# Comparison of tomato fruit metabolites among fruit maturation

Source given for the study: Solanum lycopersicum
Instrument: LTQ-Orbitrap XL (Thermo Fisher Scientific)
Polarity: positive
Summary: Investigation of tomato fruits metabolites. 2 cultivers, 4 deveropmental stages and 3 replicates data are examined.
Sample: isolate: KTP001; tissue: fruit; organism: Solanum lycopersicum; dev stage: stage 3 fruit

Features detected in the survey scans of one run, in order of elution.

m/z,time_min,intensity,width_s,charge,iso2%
563.294,24.91,4.1e4,6,2,-
290.196,24.94,5.9e4,120,-,-
327.048,24.94,5.1e4,11,-,-
578.361,25.01,5.2e4,9,-,-
151.035,25.01,3.8e4,9,-,-
290.160,25.01,3.7e4,44,-,-
205.143,25.04,6.4e4,22,-,-
235.176,25.04,5.5e4,28,-,-
235.185,25.04,4.3e4,31,-,-
404.264,25.07,3.7e4,33,-,-
578.169,25.10,3.9e4,42,3,-
327.068,25.10,3.8e4,13,-,-
257.081,25.16,6.4e4,16,-,-
578.241,25.19,3.8e4,13,-,-
525.286,25.22,2.3e5,11,2,-
414.337,25.22,1.3e5,11,1,-
539.301,25.22,8.6e4,11,2,-
327.042,25.22,5.0e4,15,-,-
420.259,25.22,4.0e4,127,-,-
748.302,25.25,1.5e5,13,1,-
362.217,25.25,4.9e4,114,-,-
327.052,25.28,5.7e4,38,-,-
578.472,25.28,4.3e4,9,-,-
811.418,25.34,1.2e5,13,-,-
607.320,25.34,5.1e4,7,-,-
262.165,25.34,4.8e4,16,-,-
811.919,25.34,4.7e4,25,-,-
1119.726,25.34,4.0e4,11,-,-
327.057,25.37,6.6e4,24,-,-
818.412,25.37,4.5e4,27,-,-
578.420,25.40,3.9e4,22,-,-
1096.554,25.43,1.2e5,9,1,-
899.464,25.43,5.8e4,9,1,-
900.495,25.43,4.2e4,11,-,-
199.213,25.46,8.6e4,22,-,-
575.358,25.46,3.8e4,9,-,-
555.296,25.49,2.8e5,12,2,-
457.155,25.49,1.9e5,15,1,-
569.312,25.49,5.8e4,11,2,-
474.358,25.52,2.5e5,12,1,-
132.004,25.52,5.8e4,237,-,-
724.281,25.52,5.3e4,11,1,-
578.636,25.55,5.3e4,9,-,-
487.166,25.55,4.9e4,15,-,-
578.543,25.55,3.9e4,12,-,-
712.260,25.55,3.6e4,11,-,-
578.613,25.55,3.4e4,11,-,-
541.299,25.58,7.3e4,9,2,-
113.964,25.58,5.2e4,65,-,-
235.170,25.58,3.6e4,13,-,-
408.259,25.58,3.6e4,145,-,-
1083.559,25.61,1.2e5,10,1,15
327.046,25.61,6.3e4,26,-,-
597.400,25.61,6.0e4,10,-,-
739.426,25.65,3.0e5,12,1,-
577.373,25.65,1.9e5,12,1,-
759.453,25.65,6.3e4,10,-,-
118.171,25.65,3.9e4,10,-,-
560.248,25.68,4.6e4,22,-,-
578.215,25.75,3.9e4,19,-,-
212.165,25.81,7.0e4,13,-,-
230.175,25.81,6.9e4,13,-,-
235.185,25.81,4.3e4,18,-,-
525.269,25.84,4.8e4,12,-,-
100.279,25.84,4.7e4,8,-,-
287.149,25.84,4.2e4,43,-,-
201.008,25.84,3.9e4,154,-,-
578.622,25.87,4.2e4,14,-,-
279.159,25.87,3.8e4,103,-,-
774.464,25.89,6.3e4,6,-,-
113.060,25.89,6.2e4,78,-,-
350.217,25.89,4.6e4,32,-,-
901.479,25.92,1.5e5,9,1,-
415.320,25.92,1.5e5,9,1,-
327.041,25.92,9.3e4,29,-,-
1081.542,25.92,4.5e4,9,-,-
235.186,25.92,4.4e4,21,-,-
235.176,25.92,3.8e4,13,-,-
578.377,25.94,8.2e4,6,-,-
650.390,25.94,4.2e4,15,-,-
539.301,25.96,1.3e5,8,2,-
559.756,25.96,6.0e4,7,-,-
133.050,25.96,5.9e4,14,-,-
111.080,25.96,5.3e4,86,-,-
1100.080,25.96,5.1e4,9,-,-
641.270,25.96,3.9e4,109,-,-
810.415,25.99,3.0e5,21,2,-
872.500,25.99,2.5e5,11,1,-
370.733,25.99,2.4e5,13,2,-
528.771,25.99,1.7e5,7,2,-
619.208,25.99,1.2e5,10,-,-
289.706,25.99,1.2e5,8,2,-
199.215,25.99,9.5e4,19,-,-
190.055,25.99,7.5e4,27,-,-
199.213,25.99,7.2e4,13,-,-
1118.723,25.99,7.1e4,84,-,-
818.412,25.99,7.0e4,17,2,-
190.065,25.99,6.4e4,26,-,-
190.059,25.99,6.4e4,24,-,-
190.081,25.99,6.0e4,22,-,-
